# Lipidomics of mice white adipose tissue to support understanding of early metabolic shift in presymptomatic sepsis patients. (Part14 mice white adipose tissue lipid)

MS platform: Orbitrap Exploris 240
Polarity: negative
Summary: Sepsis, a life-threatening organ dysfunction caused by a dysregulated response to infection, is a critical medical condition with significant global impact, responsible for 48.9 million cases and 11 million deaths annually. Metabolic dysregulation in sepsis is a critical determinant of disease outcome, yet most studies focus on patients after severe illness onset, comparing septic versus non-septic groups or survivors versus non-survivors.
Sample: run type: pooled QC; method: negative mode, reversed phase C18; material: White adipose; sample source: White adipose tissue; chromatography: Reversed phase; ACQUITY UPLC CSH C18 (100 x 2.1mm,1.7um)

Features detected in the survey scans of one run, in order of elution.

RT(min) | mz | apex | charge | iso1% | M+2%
14.75 | 916.700 | 5.4e5 | 1 | 61 | -
14.75 | 1453.261 | 4.6e5 | 1 | 94 | 64
14.76 | 1437.209 | 4.3e5 | 1 | 81 | -
14.76 | 1374.246 | 3.4e5 | 1 | 133 | -
14.77 | 1499.159 | 5.5e5 | - | - | -
14.79 | 206.973 | 6.2e5 | - | - | -
14.81 | 1173.290 | 1.4e6 | 1 | 110 | 106
14.81 | 567.088 | 4.6e5 | 1 | 49 | 29
14.82 | 1301.245 | 7.8e5 | 1 | 118 | -
14.82 | 1277.300 | 3.6e5 | - | - | -
14.84 | 1225.227 | 8.5e5 | 1 | 79 | 60
14.84 | 1416.226 | 7.6e5 | 1 | 85 | 89
14.84 | 1223.228 | 5.8e5 | 1 | 113 | -
14.84 | 1278.301 | 4.6e5 | 1 | 101 | 84
14.84 | 1424.251 | 3.3e5 | 1 | 137 | -
14.85 | 875.145 | 1.2e6 | 1 | 79 | 66
14.85 | 803.105 | 8.7e5 | 1 | 77 | 63
14.85 | 1283.195 | 5.0e5 | - | - | -
14.85 | 1405.327 | 4.4e5 | 1 | 131 | -
14.85 | 1415.234 | 4.4e5 | - | - | -
14.85 | 1406.195 | 3.7e5 | 1 | 99 | 104
14.86 | 1086.129 | 1.8e6 | - | - | -
14.87 | 1443.186 | 9.7e5 | - | - | -
14.87 | 1456.319 | 8.7e5 | 1 | 105 | 92
14.87 | 1089.126 | 6.2e5 | - | - | -
14.87 | 1455.320 | 5.2e5 | - | - | -
14.89 | 241.056 | 1.1e6 | - | - | -
14.89 | 1247.308 | 1.0e6 | 1 | 113 | -
14.89 | 1322.328 | 6.5e5 | 1 | 103 | 84
14.89 | 1487.289 | 5.4e5 | - | - | -
14.90 | 225.025 | 3.7e6 | - | - | -
14.90 | 240.059 | 1.3e6 | 1 | 6 | -
14.90 | 298.047 | 9.9e5 | - | - | -
14.90 | 951.233 | 9.9e5 | 1 | 91 | 70
14.90 | 1488.287 | 8.4e5 | 1 | 112 | 94
14.90 | 1025.252 | 8.1e5 | 1 | 84 | 77
14.90 | 299.043 | 6.4e5 | - | - | -
14.90 | 1321.328 | 4.7e5 | - | - | -
14.92 | 694.635 | 1.4e6 | 1 | 49 | 16
14.93 | 1440.192 | 1.5e6 | 1 | 104 | 89
14.93 | 1439.192 | 9.8e5 | - | - | -
14.93 | 1444.184 | 6.3e5 | 1 | 46 | 29
14.97 | 1451.262 | 3.6e5 | 1 | 115 | -
14.98 | 1301.245 | 4.0e5 | 1 | 121 | -
14.99 | 461.116 | 8.5e5 | 1 | 41 | 26
14.99 | 1225.227 | 5.2e5 | 1 | 73 | 59
14.99 | 1102.198 | 3.7e5 | - | - | -
15.06 | 967.194 | 4.8e5 | 1 | 65 | -
15.07 | 743.139 | 2.6e6 | 1 | 70 | 55
15.09 | 224.028 | 3.0e6 | 1 | 8 | 6
15.09 | 297.047 | 2.6e6 | - | - | -
15.09 | 225.025 | 2.1e6 | - | - | -
15.09 | 1277.301 | 9.2e5 | 1 | 124 | -
15.09 | 240.058 | 7.3e5 | 1 | 10 | -
15.09 | 1322.329 | 6.8e5 | 1 | 104 | 82
15.09 | 1025.253 | 6.3e5 | 1 | 94 | 89
15.09 | 241.056 | 5.3e5 | - | - | -
15.09 | 1321.329 | 5.1e5 | - | - | -
15.09 | 298.047 | 4.9e5 | - | - | -
15.09 | 299.044 | 3.5e5 | - | - | -
15.24 | 1447.965 | 1.3e6 | 1 | 93 | 43
15.24 | 1427.319 | 3.4e5 | 1 | 129 | -
15.26 | 313.078 | 2.7e6 | 1 | 22 | 12
15.26 | 224.027 | 2.2e6 | 1 | 7 | 5
15.26 | 297.047 | 1.6e6 | - | - | -
15.26 | 225.025 | 1.6e6 | - | - | -
15.26 | 1025.162 | 7.5e5 | 1 | 94 | 95
15.26 | 240.058 | 5.4e5 | 1 | 11 | -
15.26 | 241.056 | 4.0e5 | - | - | -
15.26 | 298.047 | 3.4e5 | - | - | -
15.43 | 225.025 | 9.1e5 | - | - | -
15.44 | 224.027 | 1.2e6 | 1 | 8 | 7
15.44 | 297.047 | 1.1e6 | - | - | -
15.47 | 1449.980 | 5.9e5 | 1 | 94 | 43
15.60 | 224.027 | 6.8e5 | 1 | 7 | 7
15.60 | 297.047 | 6.6e5 | - | - | -
15.60 | 225.025 | 5.5e5 | - | - | -
15.74 | 223.028 | 3.2e6 | - | - | -
15.74 | 224.027 | 4.0e5 | 1 | 9 | -
21.00 | 439.888 | 4.6e5 | - | - | -
21.01 | 235.926 | 1.3e6 | - | - | -
21.01 | 202.079 | 9.8e5 | 1 | 12 | -
21.01 | 371.901 | 6.2e5 | - | - | -
21.02 | 248.960 | 1.9e6 | 1 | 5 | -
21.02 | 316.948 | 1.8e6 | 1 | 5 | 2
21.02 | 520.910 | 1.3e6 | 1 | 7 | -
21.02 | 588.897 | 1.2e6 | 1 | 12 | -
21.02 | 452.922 | 1.2e6 | 1 | 8 | -
21.02 | 384.935 | 1.2e6 | 1 | 5 | 3
21.02 | 294.953 | 8.7e5 | 1 | 16 | 13
21.02 | 656.885 | 7.4e5 | 1 | 15 | 7
21.02 | 724.872 | 5.2e5 | 1 | 15 | -
21.02 | 792.860 | 4.6e5 | 1 | 12 | -
21.02 | 604.871 | 4.3e5 | - | - | -
21.02 | 566.903 | 4.2e5 | 1 | 26 | 27
21.02 | 430.928 | 4.0e5 | 1 | 29 | 21
21.02 | 672.859 | 3.9e5 | - | - | -
21.02 | 536.884 | 3.6e5 | - | - | -
21.02 | 740.846 | 3.5e5 | - | - | -
21.02 | 634.890 | 3.4e5 | 1 | 24 | 22
21.03 | 362.941 | 1.2e6 | 1 | 17 | 15
21.03 | 226.966 | 9.6e5 | 1 | 14 | 16
21.03 | 514.893 | 5.6e5 | 1 | 11 | -
21.03 | 582.880 | 5.4e5 | 1 | 10 | -
21.03 | 650.867 | 4.8e5 | 1 | 17 | 9
21.03 | 718.854 | 3.8e5 | 1 | 22 | -
21.06 | 378.918 | 6.5e5 | - | - | -
21.07 | 446.905 | 4.0e5 | - | - | -
21.09 | 310.931 | 4.2e5 | - | - | -
21.12 | 249.978 | 1.1e6 | 1 | 6 | -
21.12 | 239.949 | 5.5e5 | - | - | -
21.18 | 242.943 | 5.8e5 | - | - | -
21.83 | 249.978 | 8.6e5 | 1 | 9 | -
